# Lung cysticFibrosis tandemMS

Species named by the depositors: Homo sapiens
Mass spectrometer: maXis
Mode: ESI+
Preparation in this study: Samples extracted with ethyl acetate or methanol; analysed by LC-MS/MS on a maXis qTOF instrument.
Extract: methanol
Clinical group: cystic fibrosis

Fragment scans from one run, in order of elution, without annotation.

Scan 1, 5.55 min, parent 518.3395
strong (>30%): 184.0722
medium (5-30%): 98.9858 104.1065 125.0057 134.0977 146.9766 159.0403 166.0661 198.2146 208.9035 277.1761 313.2823 343.1537 364.1479 380.2212 443.2501 459.2425 498.4832 499.2874 502.3326 504.3369 515.3759

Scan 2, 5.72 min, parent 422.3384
strong (>30%): 363.2459
medium (5-30%): 123.1123 144.1013 146.0928 152.9576 159.1683 166.8618 167.0804 245.2240 264.2504 278.9178 341.0231 355.2170 356.2151 365.2613 365.3029 370.6573 380.1125 384.8907 404.1056 413.0895 420.7835

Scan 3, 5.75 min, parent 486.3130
strong (>30%): 313.2723 443.2527
medium (5-30%): 104.1056 140.9234 161.9685 176.9875 185.0762 247.1154 255.2978 293.1664 319.1291 335.3593 365.2304 383.1411 385.9332 422.3232 425.2389 442.1970 444.2534 483.3596 483.7955 484.3539

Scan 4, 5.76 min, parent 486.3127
strong (>30%): 443.2509 444.2490
medium (5-30%): 101.1210 145.9980 162.9706 164.0161 176.9907 194.1987 246.2560 274.1699 306.9399 313.2711 315.1185 329.1363 395.6907 425.2409 427.2682 441.1975 445.2534 470.3001 483.3714 484.3747

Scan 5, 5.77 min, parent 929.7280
strong (>30%): 464.3118 465.3174 530.3537
medium (5-30%): 104.1062 105.1067 198.0576 292.2978 292.3454 310.3133 312.3206 446.3047 447.2946 463.3023 465.4374 466.3191 471.2816 472.2894 508.3633 531.3653 651.4669 821.6691 909.9365

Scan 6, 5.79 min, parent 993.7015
strong (>30%): 471.2886 530.3521
medium (5-30%): 104.1038 146.9766 192.1803 292.2952 375.3450 390.2919 436.9042 439.4237 456.3107 470.2661 473.2659 473.3472 474.2700 508.3708 528.3372 529.3472 531.3629 532.3344 616.0164 783.8492

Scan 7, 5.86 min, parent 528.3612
strong (>30%): 104.1078 146.9801 382.7819 388.1449 429.2160 469.2680 470.2736 507.8188 525.3504 526.3324 526.3899
medium (5-30%): 162.1337 343.7952 362.9226 392.7089 394.1887 461.1684 470.7235 471.2838 476.0520 526.4763 526.8294

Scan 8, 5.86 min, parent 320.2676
strong (>30%): 131.9614 153.0683 198.8846 220.8092 256.0025 261.1227 274.1570 288.1028 292.9112 296.0521 301.2091 301.3403 301.9001 303.2428 313.1195 318.1811

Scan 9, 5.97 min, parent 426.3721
strong (>30%): 424.3441
medium (5-30%): 97.9632 123.1171 144.0994 229.1676 231.0206 262.1172 263.2296 308.2908 309.2801 322.0683 334.1548 338.1779 366.2772 367.2809 368.2918 372.9547 385.2032 385.2773 392.4726 392.6972 393.7269

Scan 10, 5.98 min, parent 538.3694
strong (>30%): 184.0726
medium (5-30%): 125.0019 144.0751 168.9113 176.0281 184.1196 185.0762 188.9288 207.0502 268.9793 269.1037 281.9580 290.2513 291.2419 321.0730 363.2868 498.4834 518.2692 519.4973 524.1784 531.7898 536.3646

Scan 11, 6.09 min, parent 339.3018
strong (>30%): 121.0988 124.1146 149.1279 188.9942 191.1776 193.9272 205.1021 206.1977 238.8725 264.9040 266.0839 273.0972 291.1499 296.8839 300.1602 301.0846 306.3547 312.1072 317.2589 322.2644 337.1059 337.2017

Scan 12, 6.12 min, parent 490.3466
strong (>30%): 155.0107 318.3116 319.3186 336.3244 337.3260 339.2871 445.8528 472.3197 473.3242
medium (5-30%): 96.0799 121.1054 122.0971 156.0114 159.1205 206.2035 234.2216 300.8121 313.1758 322.3109 420.2897 425.1820 487.3259

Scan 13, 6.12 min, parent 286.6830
strong (>30%): 104.1089 112.9920 136.0747 152.8542 162.9529 167.1060 192.9570 204.0408 210.9673 212.9488 223.0587 228.8995 238.9587 244.0378 250.8323 255.1358 268.1650 268.2595 268.2971 268.9724 269.2935 284.2961

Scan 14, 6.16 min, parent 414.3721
strong (>30%): 136.9324 144.1029 239.1494 248.1706 267.9631 325.1531 339.7346 342.8256 355.2885 359.0594 362.1876 376.7183 397.0219 405.0018 409.6675 410.8805 412.3373
medium (5-30%): 152.9551 174.2244 190.9054 340.8613 370.8602

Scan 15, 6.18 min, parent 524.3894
strong (>30%): 184.0717
medium (5-30%): 136.9301 163.0240 164.1258 184.8625 185.0740 186.0777 213.0821 250.2580 335.2865 339.2826 340.2967 341.2949 386.0858 413.4291 415.1055 433.7369 467.2421 506.3678 522.2575 522.3519
weak (<5%): 125.9209

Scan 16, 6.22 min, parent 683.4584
strong (>30%): 174.9393 247.1685 269.1725 271.0919 281.0080 282.0094 316.0975 319.7798 321.1545 354.3660 358.9649 520.6217 548.7645 551.2514 565.0369 566.3476 588.5630 622.0399 636.3622 661.7289 681.2780 681.9168

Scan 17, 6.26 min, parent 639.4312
strong (>30%): 126.0883 173.1205 195.0036 251.9962 282.1832 346.7449 355.2354 365.1261 381.3622 382.3069 409.0715 439.4192 464.8195 466.8936 498.4382 572.2766 575.5891 593.3753 597.1274 623.4002 624.3990 636.3672

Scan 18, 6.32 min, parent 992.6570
strong (>30%): 341.3044 482.3221 483.3242
medium (5-30%): 155.0065 342.3082 342.8180 343.3093 406.2115 421.2758 422.2700 436.0476 461.2534 484.3381 592.1450 738.2879 799.3592 832.3739 930.9230
weak (<5%): 415.9934 516.3272 608.6607 992.6479

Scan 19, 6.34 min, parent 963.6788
strong (>30%): 341.3034 482.3220
medium (5-30%): 310.3081 342.3060 421.2702 483.3245 484.3269
weak (<5%): 155.0106 165.9505 290.8306 464.3136 482.2519

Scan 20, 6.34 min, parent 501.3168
strong (>30%): 341.3040 443.2537 461.2650
medium (5-30%): 120.9642 145.9934 195.0022 342.3095 351.9319 381.2982 382.2910 439.9695 444.2587 459.2177 460.8174 462.2707 462.7755 470.7650 477.2290 479.7670 480.2839 495.2848 498.2736

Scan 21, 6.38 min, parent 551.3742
strong (>30%): 198.9722 268.3050 311.1895 343.2197 343.3118 360.4252 380.1083 457.1964 475.2104 479.2257 494.5284 503.2269 527.9925 535.3460 535.3875 549.2400 549.2499
medium (5-30%): 252.1162 253.0047 302.2871 363.3015 465.2529

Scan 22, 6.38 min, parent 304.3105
strong (>30%): 118.9367 136.9300 154.9421 158.9749 172.1769 172.9505 184.0751 194.9314 195.9243 196.9486 210.9672 220.0381 228.9776 244.9456 260.7400 265.1079 270.1453 275.0353 279.1502 301.2227 302.1436 302.7058

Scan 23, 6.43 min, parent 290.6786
strong (>30%): 112.9900 115.0567 118.9279 121.0199 125.0003 129.0701 130.9985 135.9283 162.9413 184.0755 210.9641 216.9793 228.9954 240.1167 245.0272 270.1327 271.7078 275.0441 281.7565 282.1612 282.7681 284.1648

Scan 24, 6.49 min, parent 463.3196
strong (>30%): 142.0213 173.0183 176.9025 177.0877 188.1034 256.0101 266.8533 292.3049 304.1437 332.9477 336.1937 340.9931 343.2231 359.2210 385.2921 391.2744 407.2143 415.2752 434.2958 434.8350 434.8889 460.3775

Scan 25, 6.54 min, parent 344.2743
strong (>30%): 240.2672 255.2095 283.2625 327.2369 341.6588 342.3361
medium (5-30%): 102.0434 133.0859 163.0788 169.0275 173.9409 192.8897 227.2619 267.2145 299.2681 300.2946 302.1488 308.8426 324.3213 327.2011 328.2455 342.2732

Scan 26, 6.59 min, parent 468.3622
strong (>30%): 425.3017 450.3327
medium (5-30%): 98.9842 155.0100 327.3262 426.3065 427.3118 428.2036 451.3380 466.3262
weak (<5%): 142.0241 173.0184 175.2210 294.3225 328.3261 339.8224 359.4287 407.2920 425.4478 426.3727 452.3360 465.4804

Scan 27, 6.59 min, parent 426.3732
strong (>30%): 109.0968 132.1076 140.9967 184.0680 224.9136 230.0023 255.1579 261.8592 288.9208 298.8861 301.1432 321.2161 339.2103 346.2746 365.2342 366.1853 367.2803 368.2818 386.3710 400.1754 423.3787 424.2469

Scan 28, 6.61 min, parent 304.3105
strong (>30%): 111.1155 135.0739 149.0216 157.8206 158.9825 194.2071 214.0444 217.9683 225.9321 226.8661 245.9221 255.9180 257.8855 262.1393 263.9010 268.9740 273.1497 275.8328 286.8545 291.1464 291.1690 301.6752

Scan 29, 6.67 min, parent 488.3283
strong (>30%): 445.2690 446.2700
medium (5-30%): 135.1479 173.0185 176.9887 184.0707 191.0400 194.9977 220.0352 338.1704 346.1006 353.0677 355.1418 382.1850 422.0084 444.2703 445.8610 463.7822 466.6701 479.2388 485.3044 485.7966

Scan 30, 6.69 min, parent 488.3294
strong (>30%): 445.2671
medium (5-30%): 136.9309 176.9925 180.9583 326.6578 389.0152 427.2561 445.1975 446.2733 461.2449 470.3563
weak (<5%): 122.9139 145.9993 162.9681 229.0469 276.1699 389.2664 398.0371 407.0099 426.8818 464.2921 485.9914

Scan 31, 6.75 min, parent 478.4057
strong (>30%): 104.1097 135.0809 167.0880 184.0735 257.8345 277.0634 283.1936 289.2047 304.0886 321.2795 324.3321 327.2983 341.3002 364.3566 370.8794 393.7661 421.2715 439.1333 456.2553 459.2885 464.0095 464.3088

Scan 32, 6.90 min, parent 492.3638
strong (>30%): 320.3287 474.3322
medium (5-30%): 98.9831 123.8709 149.0023 155.0082 210.9645 226.9082 262.8680 296.7199 321.3333 338.3423 339.3418 359.4214 365.7365 385.1755 407.7812 418.3057 422.2048 447.9936 449.6923 475.3361

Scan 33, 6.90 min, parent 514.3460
strong (>30%): 184.0730 453.2734 471.2800 511.3937 512.3984
medium (5-30%): 104.1068 120.9664 145.9977 186.0791 190.2463 195.0037 219.8966 287.6842 300.1017 306.2469 375.1329 414.2102 415.9775 417.2323 451.2546 481.5458 487.2424

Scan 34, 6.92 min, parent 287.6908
strong (>30%): 104.1035 112.9939 118.9192 136.9353 158.9748 162.9441 175.9538 180.9599 184.0003 184.0707 184.2055 192.9556 219.1269 220.9359 222.0166 259.0399 260.1714 263.9169 268.2903 275.0895 275.1522 283.9134

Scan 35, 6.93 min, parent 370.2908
strong (>30%): 97.0102 100.8870 106.9606 113.0426 119.0842 161.1334 174.9497 216.8006 259.2353 267.2954 278.2778 284.2957 292.3015 296.0447 297.1651 334.7871 335.6905 337.6617 349.1679 356.2595 368.2565 368.4152

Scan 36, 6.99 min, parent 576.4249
strong (>30%): 142.9454 177.1067 183.9954 184.0747 185.0775 191.9516 200.0339 292.2613 379.2327 461.0661 471.0432 497.7329 529.2786 534.2471 573.3317 574.2971 574.3782
medium (5-30%): 219.0024 263.1230 292.2341 464.8631 472.2573

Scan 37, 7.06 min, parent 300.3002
strong (>30%): 100.0216 122.1497 140.1591 168.1541 233.0262 266.1193 282.2767 283.2607 284.2649
medium (5-30%): 109.9066 156.9893 215.9608 226.9438 245.0709 257.0712 257.2690 261.1576 264.1788 278.9073 281.2647 281.9324 283.1463

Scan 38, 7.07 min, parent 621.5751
strong (>30%): 322.2696
medium (5-30%): 323.2736 324.2636 531.6372 619.4303
weak (<5%): 184.8812 194.0240 236.2352 264.2661 265.1984 311.1226 321.2042 321.2398 325.2711 353.8753 519.2558 536.8427 538.7481 539.3301 570.2029 618.3680 618.4570

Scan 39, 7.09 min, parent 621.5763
strong (>30%): 322.2712
medium (5-30%): 323.2740 619.4393
weak (<5%): 178.8715 236.2323 265.2764 272.7388 286.8848 288.9271 291.2245 303.8942 321.1627 321.1954 322.2263 324.2744 404.9335 426.1545 485.9080 555.1587 602.5945 618.3537 618.4377

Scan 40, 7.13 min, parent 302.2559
strong (>30%): 121.1009 127.0440 147.1139 162.9604 190.9464 191.9181 199.0583 220.0822 224.0163 229.0498 243.7274 245.0834 251.9897 253.2039 254.1641 262.8677 263.8944 265.9020 282.2800 285.2964 286.1842 300.2254

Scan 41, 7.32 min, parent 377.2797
strong (>30%): 118.0855 125.0027 149.0217 173.1389 193.1245 199.1483 203.1380 227.0100 256.1886 258.1508 260.8942 264.0724 267.7545 287.2368 309.1747 336.2487 361.2818 367.2140 374.2508 374.2854 374.7629 375.7688

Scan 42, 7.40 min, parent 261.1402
strong (>30%): 135.1157 156.0786 179.1779 181.8455 189.0874 191.0348 200.1352 213.8933 236.9456 259.0021 259.0749 259.1462

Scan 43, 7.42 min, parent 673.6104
strong (>30%): 348.2847
medium (5-30%): 158.0610 184.0752 226.9385 291.2285 291.7754 298.2955 317.2099 321.2515 322.2783 347.2500 349.2898 350.1921 350.2740 362.9117 398.1531 466.1942 529.6910 540.1730 541.2416 664.2200 665.9542

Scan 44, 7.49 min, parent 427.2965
strong (>30%): 113.9753 129.0251 170.1415 179.8760 201.8894 210.9702 245.9939 256.9152 261.2286 265.9281 293.0574 300.2877 303.2322 337.1286 340.2040 347.2452 365.3255 381.2247 402.2397 424.2756 424.3043 425.7727

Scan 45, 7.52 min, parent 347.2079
strong (>30%): 109.0969 110.9269 163.1562 185.9028 234.9378 261.0809 268.2173 285.1187 297.0696 300.2534 317.2166 345.1651 345.2354

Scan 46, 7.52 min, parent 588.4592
strong (>30%): 104.1068 166.0625 184.0753 373.3126 388.7997 457.2845
medium (5-30%): 231.0658 244.0788 248.0453 289.0762 300.9778 301.1090 325.1711 347.1825 352.8773 525.2855 540.6116 567.2386 569.2352 571.5444 573.4008 585.3782

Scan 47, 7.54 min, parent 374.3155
strong (>30%): 119.0020 126.0907 145.1014 149.0874 161.9881 168.9940 170.0742 198.0215 205.9980 209.1194 228.0186 239.0327 245.0310 273.2619 285.2196 294.0463 294.7802 321.1051 328.8842 333.2172 337.1509 372.2258

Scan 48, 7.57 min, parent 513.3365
strong (>30%): 341.3038 342.3087
medium (5-30%): 98.9818 109.1010 187.9837 247.0499 267.2667 292.9690 296.6925 313.6971 374.2880 376.7763 383.8687 394.7735 421.2720 422.7487 437.1912 477.2972 478.2974 495.3003 510.3901 511.2858

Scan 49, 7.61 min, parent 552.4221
strong (>30%): 184.0727
medium (5-30%): 104.1051 124.9963 156.8923 166.0583 180.9584 185.0783 250.8764 258.1034 294.0596 351.2011 369.3751 373.0703 400.1756 427.2355 491.2424 506.3561 514.8231 534.3814 545.7907 550.3785 550.4205

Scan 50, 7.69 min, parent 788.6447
strong (>30%): 184.0726
medium (5-30%): 104.8644 125.0052 146.9816 184.1169 210.0324 273.1732 275.1827 278.2406 279.2504 339.2768 389.1925 411.7324 483.0887 522.4322 529.4070 565.0332 605.5588 784.5854 785.5077 786.3864 786.5959

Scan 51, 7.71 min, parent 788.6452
strong (>30%): 184.0723
medium (5-30%): 124.9984 263.2779 268.3118 273.1796 278.2460 294.1178 318.1811 357.1846 413.1906 472.3134 509.1603 522.4173 533.4958 535.1946 535.2913 540.9911 591.3568 664.9578 783.7157 785.4488 786.6072

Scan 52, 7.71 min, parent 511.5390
strong (>30%): 256.2626 257.2647
medium (5-30%): 341.3021
weak (<5%): 117.1449 193.1220 239.9316 248.8701 273.7882 294.2272 310.2359 330.2312 333.1371 337.3188 339.2912 342.1851 342.3080 343.3158 427.1906 437.3286 477.2031 477.2987 488.1741

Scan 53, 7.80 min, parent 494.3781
strong (>30%): 322.3466 323.3507 340.3558 476.3508
medium (5-30%): 137.0838 156.0735 162.9021 167.0854 177.0932 182.0761 249.2153 288.9204 312.0535 316.8125 323.3940 325.2355 354.3362 369.2489 383.2879 435.3086 447.1601 452.3159

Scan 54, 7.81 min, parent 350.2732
strong (>30%): 112.0293 121.0331 131.0013 149.0071 161.9639 218.1211 223.0497 226.0429 231.1438 232.1496 234.9254 239.2435 240.2498 305.6691 309.0209 313.2094 313.2705 314.2645 327.1975 328.9055 331.2104 335.2864

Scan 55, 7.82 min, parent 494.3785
strong (>30%): 155.0091 322.3454 323.3488 476.3458
medium (5-30%): 98.9793 111.1155 169.0611 169.9651 198.0489 217.0119 268.2985 280.0018 283.1734 295.1904 304.9773 316.1825 340.3596 341.3591 451.3123 452.3310 478.3580 483.1885

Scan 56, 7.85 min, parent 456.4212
strong (>30%): 116.0748 144.1011 157.1564 182.0115 252.8748 268.9146 285.2493 295.1890 313.1984 331.2112 331.2836 350.2433 370.2318 397.3194 399.3239 400.3344 400.4658 430.3083 431.0601 437.3207 453.2892 454.3896

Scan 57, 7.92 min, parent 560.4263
strong (>30%): 104.1030 501.3300
medium (5-30%): 123.1169 142.0237 146.9822 156.0212 166.0607 184.0755 192.0615 288.6971 308.1457 309.1536 356.9021 363.1647 369.8394 421.3605 437.7732 491.2684 492.2125 499.3210 502.3186 544.3726

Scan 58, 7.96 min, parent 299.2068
strong (>30%): 101.0589 121.0998 157.0865 163.1432 175.9564 193.1741 214.8832 219.2094 220.2135 221.2140 233.1142 237.2209 238.2220 240.2609 256.2379 257.2402 259.0719 282.2796 283.1764 289.1940 297.2282 297.2885

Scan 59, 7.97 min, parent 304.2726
strong (>30%): 136.1232 149.1328 152.0507 156.0534 158.9794 160.7961 163.1508 173.0732 177.1698 205.1873 249.2369 250.1863 263.1127 269.0612 275.0459 276.0975 284.8427 287.1609 290.7015 300.2666

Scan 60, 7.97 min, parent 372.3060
strong (>30%): 117.0413 268.2998 269.3074 295.1861 304.2577 327.2920 350.2604 355.2650
medium (5-30%): 149.1308 185.0435 233.2297 238.1655 280.3035 308.1363 320.3987 326.2812 329.1649 330.0317 331.2002 353.8378 369.7640 370.7785
